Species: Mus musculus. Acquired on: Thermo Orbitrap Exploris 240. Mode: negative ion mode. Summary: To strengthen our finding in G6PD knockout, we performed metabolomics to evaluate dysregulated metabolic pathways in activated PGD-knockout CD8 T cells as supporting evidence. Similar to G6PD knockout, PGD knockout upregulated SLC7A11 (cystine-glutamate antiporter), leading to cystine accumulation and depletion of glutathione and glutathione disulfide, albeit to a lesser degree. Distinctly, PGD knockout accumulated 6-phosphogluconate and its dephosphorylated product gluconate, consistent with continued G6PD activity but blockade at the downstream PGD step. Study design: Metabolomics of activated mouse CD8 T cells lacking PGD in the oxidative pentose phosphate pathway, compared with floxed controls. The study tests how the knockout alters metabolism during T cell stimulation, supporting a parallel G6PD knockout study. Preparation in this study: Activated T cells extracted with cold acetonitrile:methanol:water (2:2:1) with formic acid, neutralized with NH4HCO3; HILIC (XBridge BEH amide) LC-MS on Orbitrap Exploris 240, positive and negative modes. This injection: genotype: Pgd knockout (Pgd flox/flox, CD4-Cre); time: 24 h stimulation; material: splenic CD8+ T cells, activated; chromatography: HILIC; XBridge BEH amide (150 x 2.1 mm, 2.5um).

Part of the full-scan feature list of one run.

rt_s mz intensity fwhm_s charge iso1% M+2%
753 358.113 5.0e4 13 - - -
753 417.151 4.1e4 9 - - -
753 261.053 3.8e4 13 - - -
753 249.053 3.3e4 10 - - -
755 134.895 1.5e5 6 - - -
755 156.030 1.2e5 11 - - -
755 96.970 9.4e4 6 - - -
755 195.046 8.2e4 22 - - -
755 336.092 4.3e4 20 - - -
755 136.892 3.7e4 6 - - -
755 148.033 3.5e4 14 - - -
757 292.017 1.9e5 25 - - -
757 259.091 9.6e4 15 1 8 -
757 158.044 5.2e4 17 - - -
757 72.009 3.7e4 25 - - -
758 170.044 2.1e5 25 1 4 -
758 271.091 1.9e5 24 1 8 -
758 298.115 1.7e5 23 1 10 23
758 304.016 9.2e4 24 - - -
758 283.091 9.1e4 23 1 9 -
758 200.054 7.7e4 31 - - -
758 334.064 5.3e4 24 - - -
758 252.047 5.1e4 33 - - -
758 293.073 4.5e4 15 - - -
758 222.036 3.8e4 29 - - -
760 310.115 8.6e4 23 1 10 22
761 114.936 9.2e4 52 - - -
762 125.900 6.0e5 20 - - -
762 134.895 5.9e5 6 - - -
762 96.970 4.2e5 6 - - -
762 134.865 2.3e5 6 - - -
762 136.892 2.0e5 6 - - -
762 98.967 1.5e5 8 - - -
762 127.897 1.0e5 206 - - -
762 208.935 9.6e4 10 - - -
762 152.002 7.0e4 20 - - -
762 250.982 6.8e4 11 - - -
762 136.863 6.3e4 6 - - -
762 188.010 5.2e4 10 - - -
762 92.928 3.8e4 6 - - -
764 164.039 1.5e5 13 - - -
764 231.062 3.5e4 10 - - -
765 130.062 2.5e5 13 1 3 -
765 283.103 8.5e4 14 - - -
765 271.102 6.9e4 14 1 8 -
765 194.049 5.8e4 14 - - -
765 152.044 5.0e4 13 - - -
765 212.065 3.7e4 13 - - -
767 173.093 3.4e5 14 1 6 -
767 215.033 3.2e5 10 - - -
767 170.833 1.5e5 8 - - -
767 217.030 9.1e4 6 - - -
767 168.836 8.5e4 8 - - -
767 172.830 6.6e4 8 - - -
767 217.039 6.4e4 10 - - -
767 210.932 3.9e4 10 - - -
769 172.958 4.1e5 24 - - -
769 134.895 2.0e5 6 - - -
769 212.054 1.7e5 29 - - -
769 96.970 1.7e5 6 - - -
771 267.012 1.4e5 16 - - -
771 214.033 5.3e4 29 - - -
771 221.031 3.8e4 32 - - -
772 160.025 2.2e5 8 1 4 -
772 233.103 6.3e4 31 - - -
772 195.046 5.0e4 16 - - -
774 115.004 2.9e5 4 - - -
774 283.265 1.8e5 7 1 18 -
775 116.072 1.7e5 9 - - -
775 193.036 1.6e5 10 1 5 -
775 204.971 5.5e4 12 - - -
775 404.056 5.0e4 10 - - -
776 382.074 3.9e5 9 1 10 7
776 234.976 8.9e4 87 - - -
776 285.095 6.2e4 7 - - -
776 236.999 3.3e4 5 - - -
778 123.902 5.2e5 5 - - -
778 159.078 3.1e5 8 1 6 -
778 220.119 8.8e4 8 - - -
779 74.025 4.3e5 5 - - -
779 146.045 3.7e5 4 - - -
779 236.988 1.7e5 5 1 12 9
779 71.014 1.6e5 20 - - -
779 215.937 1.0e5 8 - - -
779 267.072 3.4e4 9 - - -
779 236.971 3.3e4 76 - - -
780 121.030 3.8e5 60 - - -
780 205.072 2.5e5 23 1 9 -
780 374.978 8.0e4 5 - - -
780 250.031 7.9e4 5 - - -
780 336.079 7.1e4 5 - - -
780 249.098 6.5e4 23 1 11 -
780 376.974 4.5e4 5 - - -
780 330.992 4.4e4 10 - - -
780 263.114 4.4e4 44 - - -
780 232.939 4.3e4 8 - - -
780 365.002 4.1e4 8 - - -
780 378.973 3.3e4 5 - - -
780 346.992 3.2e4 8 - - -
782 236.988 6.5e5 15 1 3 2
782 123.902 6.5e5 4 - - -
782 101.024 2.9e5 25 1 4 -
782 304.061 2.0e5 30 1 11 4
782 235.992 1.4e5 14 - - -
782 299.025 1.3e5 20 - - -
782 302.045 1.2e5 6 1 13 -
782 279.035 1.1e5 16 - - -
782 314.966 8.9e4 6 - - -
782 452.095 7.7e4 14 1 20 -
782 377.001 6.0e4 5 - - -
782 359.043 4.8e4 9 - - -
782 524.029 3.9e4 4 - - -
782 364.085 3.3e4 10 - - -
782 163.025 3.2e4 14 - - -
783 168.028 5.4e5 5 1 5 -
783 197.058 3.0e5 16 - - -
783 183.971 1.5e5 9 - - -
783 245.971 1.4e5 9 - - -
783 145.064 1.1e5 4 - - -
783 484.115 6.2e4 8 - - -
783 324.094 5.9e4 8 - - -
783 365.080 4.2e4 8 - - -
783 201.981 4.1e4 9 - - -
783 399.094 3.8e4 8 - - -
783 506.098 3.8e4 8 - - -
783 353.035 3.6e4 9 - - -
784 102.056 4.5e5 7 - - -
784 228.049 2.3e5 8 1 9 -
784 293.099 2.1e5 7 1 12 -
784 261.987 1.5e5 7 - - -
784 403.555 1.2e5 7 - - -
784 331.055 1.0e5 8 - - -
784 227.691 9.6e4 12 - - -
784 349.017 9.5e4 7 - - -
784 348.033 8.1e4 7 - - -
784 263.982 6.1e4 7 - - -
784 386.032 6.0e4 8 - - -
784 354.011 5.4e4 7 - - -
784 331.072 4.5e4 16 - - -
784 249.841 3.9e4 22 - - -
784 244.014 3.6e4 8 - - -
784 221.067 3.5e4 25 - - -
784 351.013 3.4e4 7 - - -
785 127.051 3.7e5 9 1 4 -
785 337.064 2.6e5 9 1 10 -
785 202.079 1.7e5 7 - - -
785 147.043 7.1e4 7 - - -
785 353.027 4.8e4 8 - - -
785 307.115 4.4e4 5 - - -
785 261.003 4.1e4 8 - - -
787 314.097 4.2e5 11 1 11 -
787 88.988 4.0e5 13 - - -
787 146.041 6.5e4 8 - - -
787 246.987 5.9e4 9 - - -
787 307.140 5.6e4 42 - - -
788 115.004 7.5e5 5 - - -
788 74.025 7.3e5 9 - - -
788 347.999 3.6e5 12 1 10 -
788 227.065 2.1e5 15 1 8 -
788 113.036 1.8e5 12 - - -
788 112.937 1.1e5 7 - - -
788 173.046 5.6e4 20 - - -
788 213.049 3.8e4 15 - - -
789 125.900 3.5e5 9 - - -
789 175.036 2.7e5 7 - - -
789 301.066 2.5e5 5 1 8 -
789 167.044 1.3e5 16 - - -
789 313.113 1.0e5 9 1 10 -
789 299.097 5.6e4 9 - - -
791 146.065 2.6e5 7 - - -
791 440.132 1.7e5 7 1 18 -
791 246.043 1.6e5 8 1 9 -
791 133.018 7.9e4 15 - - -
791 335.003 4.3e4 5 - - -
791 308.080 4.1e4 10 - - -
791 323.048 4.1e4 7 - - -
791 272.087 3.5e4 7 - - -
791 245.046 3.5e4 8 - - -
791 72.009 3.3e4 14 - - -
792 88.040 4.1e5 12 - - -
792 300.082 2.2e5 8 1 8 -
792 219.563 2.2e5 7 2 18 -
792 334.019 1.2e5 8 1 9 38
792 114.020 7.7e4 14 - - -
792 320.004 7.7e4 8 - - -
792 186.038 4.4e4 12 - - -
794 287.050 5.8e5 8 1 8 -
794 292.993 1.1e5 10 - - -
794 201.099 8.9e4 8 - - -
794 203.056 7.7e4 8 - - -
794 286.066 5.6e4 8 - - -
794 160.062 4.3e4 7 - - -
794 248.969 4.3e4 13 1 21 61
794 294.988 3.8e4 12 - - -
794 296.038 3.7e4 7 - - -
795 125.900 3.9e5 7 - - -
795 320.988 3.3e5 8 1 7 35
795 231.956 1.1e5 7 - - -
795 143.976 1.0e5 7 - - -
795 191.056 7.8e4 21 - - -
795 214.033 7.2e4 10 - - -
795 251.964 6.9e4 18 - - -
795 154.012 6.8e4 8 - - -
795 309.032 5.6e4 7 - - -
795 265.068 4.8e4 7 - - -
795 342.968 4.8e4 7 - - -
795 442.068 4.4e4 6 - - -
795 236.015 4.2e4 7 - - -
795 240.871 3.3e4 11 - - -
796 96.960 5.1e5 7 - - -
796 194.906 4.7e5 6 - - -
796 222.135 1.3e5 24 - - -
796 236.953 5.3e4 10 - - -
796 132.027 4.9e4 8 - - -
798 321.088 4.5e5 8 1 9 -
798 251.980 2.6e5 11 - - -
798 606.075 2.0e5 8 1 34 -
798 229.998 1.3e5 6 - - -
798 302.534 8.8e4 7 - - -
798 608.081 7.9e4 7 1 23 -
798 303.537 3.5e4 6 - - -
799 143.916 1.6e5 17 - - -
799 227.690 9.0e4 4 - - -
800 259.840 5.9e5 5 - - -
800 195.927 3.9e5 5 - - -
800 196.885 2.9e5 6 - - -
800 314.877 2.5e5 6 - - -
800 119.035 2.5e5 126 - - -
800 285.917 2.3e5 5 - - -
800 254.894 2.3e5 5 - - -
800 98.964 2.2e5 5 - - -
800 176.917 2.1e5 5 - - -
800 97.959 1.9e5 6 - - -
800 202.079 1.8e5 6 1 11 -
800 292.895 1.8e5 5 - - -
800 344.004 1.4e5 9 1 11 -
800 179.883 1.3e5 6 - - -
800 178.963 1.1e5 6 - - -
800 287.913 9.5e4 6 - - -
800 383.883 8.9e4 5 - - -
800 412.843 7.9e4 5 - - -
800 218.905 7.1e4 6 - - -
800 118.942 6.8e4 6 - - -
800 866.355 5.7e4 7 2 94 -
800 434.825 5.1e4 5 - - -
800 187.025 4.9e4 9 - - -
800 232.883 4.8e4 6 - - -
800 348.813 4.6e4 5 - - -
800 641.091 4.5e4 9 1 39 -
800 346.054 3.9e4 9 - - -
800 385.879 3.6e4 5 - - -
800 316.873 3.6e4 5 - - -
802 214.049 7.0e5 6 1 6 -
802 123.902 6.4e5 36 - - -
802 85.030 4.9e5 6 1 4 -
802 111.009 3.1e5 6 1 5 -
802 354.061 1.9e5 9 1 10 -
802 336.859 1.3e5 6 - - -
802 227.693 1.2e5 8 - - -
802 452.030 5.7e4 5 - - -
802 249.841 3.5e4 28 - - -
803 242.080 3.3e5 7 1 6 -
803 266.958 2.9e5 5 - - -
803 174.088 1.4e5 11 - - -
803 268.974 6.8e4 5 - - -
803 318.096 6.7e4 7 - - -
803 456.807 4.0e4 6 - - -
803 200.945 3.7e4 16 - - -
803 314.946 3.6e4 61 - - -
804 389.050 5.8e5 5 - - -
804 238.987 2.5e5 5 - - -
804 171.007 2.4e5 9 - - -
804 131.083 1.1e5 10 - - -
804 268.916 8.7e4 5 - - -
804 229.998 7.3e4 5 - - -
804 270.926 7.1e4 4 - - -
806 125.900 4.8e5 18 - - -
806 565.048 2.8e5 7 1 25 -
806 96.969 2.1e5 16 - - -
806 236.988 1.6e5 7 - - -
806 175.025 1.5e5 6 - - -
806 168.991 1.2e5 8 - - -
806 567.055 1.0e5 7 1 25 -
806 245.845 9.4e4 29 - - -
806 299.025 8.3e4 8 - - -
806 139.040 7.7e4 6 - - -
806 274.105 5.7e4 7 - - -
806 223.798 4.5e4 21 - - -
806 313.053 4.4e4 9 - - -
806 157.014 4.3e4 6 - - -
806 273.962 4.0e4 14 - - -
806 314.965 3.8e4 4 - - -
806 426.997 3.6e4 7 - - -
806 235.992 3.6e4 8 - - -
807 164.012 3.2e5 6 2 11 -
807 217.003 2.4e5 68 - - -
807 159.078 1.5e5 8 - - -
807 205.072 1.4e5 14 - - -
807 247.843 1.2e5 26 - - -
807 351.011 1.0e5 6 - - -
807 307.955 6.5e4 24 - - -
807 231.956 5.5e4 8 - - -
807 143.976 4.9e4 8 - - -
807 462.067 4.3e4 6 - - -
807 154.012 4.1e4 14 - - -
807 112.040 4.0e4 16 - - -
807 240.871 3.9e4 14 - - -
807 307.140 3.8e4 16 - - -
807 249.098 3.6e4 16 - - -
807 189.040 3.4e4 14 - - -
809 116.929 3.8e5 22 - - -
809 305.959 1.5e5 25 - - -
809 191.056 1.5e5 16 1 7 -
809 195.906 1.4e5 13 1 6 -
809 236.953 1.2e5 13 - - -
809 173.046 1.1e5 16 - - -
809 272.883 8.3e4 14 - - -
809 287.050 6.8e4 11 - - -
809 173.093 5.6e4 8 - - -
809 192.911 4.0e4 14 - - -
809 117.929 3.7e4 19 - - -
810 236.015 8.7e4 13 - - -
810 174.992 7.0e4 66 - - -
812 201.026 2.6e5 68 1 4 12
812 99.006 1.9e5 17 - - -
812 662.103 1.5e5 7 1 26 -
812 181.009 3.8e4 12 - - -
812 540.054 3.8e4 7 - - -
814 172.958 2.4e5 10 - - -
814 260.999 1.6e5 8 - - -
814 120.013 1.5e5 10 - - -
814 338.067 1.0e5 8 - - -
814 196.994 5.6e4 12 - - -
814 154.947 3.4e4 15 - - -
815 337.083 2.0e5 8 1 10 -
815 333.060 1.5e5 7 - - -
815 354.956 4.3e4 22 - - -
817 78.959 4.1e5 7 - - -
817 229.012 3.5e5 11 1 15 -
817 184.986 3.3e5 5 - - -
817 130.087 2.6e5 71 - - -
817 147.030 2.1e5 15 - - -
817 205.035 1.0e5 13 - - -
817 201.038 3.5e4 7 - - -
819 88.988 2.3e5 8 - - -
819 445.052 1.5e5 8 - - -
819 166.975 1.4e5 9 - - -
819 154.975 1.1e5 8 - - -
819 191.014 1.0e5 15 - - -
819 210.992 7.1e4 10 - - -
819 239.069 6.5e4 6 - - -
819 261.059 5.9e4 8 - - -
819 434.863 5.5e4 5 - - -
819 299.015 5.2e4 6 - - -
819 230.007 4.7e4 5 - - -
819 396.991 4.0e4 6 - - -
819 138.980 3.6e4 13 - - -
820 173.009 5.7e5 9 - - -
820 199.001 4.2e5 9 1 4 -
820 194.938 3.8e5 7 - - -
820 314.906 3.5e5 21 - - -
820 412.881 2.7e5 18 - - -
820 161.046 2.3e5 9 - - -
820 87.009 2.3e5 22 - - -
820 296.978 2.1e5 7 - - -
820 174.988 1.6e5 7 - - -
820 266.968 1.3e5 7 - - -
820 225.062 1.1e5 8 - - -
820 168.991 9.5e4 12 - - -
820 282.963 9.4e4 7 - - -
820 326.989 8.0e4 7 - - -
820 191.015 7.2e4 26 - - -
820 217.012 6.9e4 11 - - -
820 394.954 6.8e4 6 - - -
820 196.976 6.8e4 8 - - -
820 298.927 6.2e4 7 - - -
820 268.916 5.2e4 7 - - -
820 608.837 4.6e4 12 - - -
820 395.063 3.7e4 10 - - -
820 252.952 3.6e4 6 - - -
820 364.943 3.6e4 6 - - -
822 390.899 7.0e5 10 - - -
822 178.973 4.7e5 30 - - -
822 202.079 2.4e5 12 1 12 -
822 488.877 2.0e5 10 - - -
822 512.823 1.9e5 13 - - -
822 227.693 1.5e5 13 - - -
822 610.800 1.3e5 12 - - -
822 75.009 1.0e5 27 - - -
822 510.859 9.8e4 13 - - -
822 586.855 8.3e4 10 - - -
822 288.997 8.0e4 12 - - -
822 289.033 7.2e4 7 - - -
822 314.989 5.0e4 9 - - -
822 306.961 5.0e4 10 - - -
822 386.972 4.3e4 10 - - -
822 118.999 3.5e4 20 - - -
822 285.927 3.4e4 12 - - -
823 216.928 4.2e5 17 - - -
823 523.057 2.4e5 7 1 19 -
